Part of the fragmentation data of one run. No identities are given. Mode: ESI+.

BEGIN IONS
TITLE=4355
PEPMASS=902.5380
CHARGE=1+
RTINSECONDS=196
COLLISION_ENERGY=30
184.0732 100
END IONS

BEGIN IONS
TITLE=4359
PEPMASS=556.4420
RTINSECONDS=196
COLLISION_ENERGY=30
133.0860 100
89.0597 89
184.0746 55
104.1069 42
177.1126 38
231.2188 34
150.1134 32
73.0589 32
351.6601 32
END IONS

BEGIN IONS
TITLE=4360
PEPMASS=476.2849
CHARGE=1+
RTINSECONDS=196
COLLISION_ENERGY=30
433.2326 100
124.3299 14
295.9128 13
93.4010 13
END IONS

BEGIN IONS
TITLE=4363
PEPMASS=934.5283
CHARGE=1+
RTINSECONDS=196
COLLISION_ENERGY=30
184.0732 100
END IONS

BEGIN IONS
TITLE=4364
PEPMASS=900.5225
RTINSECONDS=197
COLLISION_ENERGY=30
184.0732 100
185.0774 4
END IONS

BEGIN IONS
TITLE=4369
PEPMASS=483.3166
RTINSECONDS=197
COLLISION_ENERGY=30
89.0596 100
133.0856 83
177.1096 45
85.1012 42
313.8518 39
148.1365 39
308.1994 35
467.7737 35
END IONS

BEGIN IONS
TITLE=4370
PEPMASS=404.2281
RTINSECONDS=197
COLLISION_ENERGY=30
88.1122 100
121.1016 64
226.8533 64
80.9929 61
END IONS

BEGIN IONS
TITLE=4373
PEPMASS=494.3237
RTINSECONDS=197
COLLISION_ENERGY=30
339.2898 100
123.1159 36
120.9863 31
283.9013 31
202.1071 27
END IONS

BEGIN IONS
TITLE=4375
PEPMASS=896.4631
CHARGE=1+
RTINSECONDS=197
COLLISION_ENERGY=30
184.0732 100
225.1122 35
226.1159 15
715.4495 15
395.2033 6
695.6206 5
104.1071 5
124.9767 5
227.1186 4
396.2123 4
END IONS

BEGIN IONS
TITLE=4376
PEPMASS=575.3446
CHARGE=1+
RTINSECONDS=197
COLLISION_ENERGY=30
139.0865 100
119.0850 52
317.7977 35
END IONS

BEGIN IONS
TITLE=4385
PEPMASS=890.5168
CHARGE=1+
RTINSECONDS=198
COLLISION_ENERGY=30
184.0731 100
END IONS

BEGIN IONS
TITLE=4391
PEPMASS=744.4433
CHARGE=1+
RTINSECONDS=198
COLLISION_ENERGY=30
184.0732 100
744.4403 6
86.0965 4
END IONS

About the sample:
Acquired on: Thermo Orbitrap ID-X Tribrid
Method: positive mode lipidomics, C18
Run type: pooled QC
This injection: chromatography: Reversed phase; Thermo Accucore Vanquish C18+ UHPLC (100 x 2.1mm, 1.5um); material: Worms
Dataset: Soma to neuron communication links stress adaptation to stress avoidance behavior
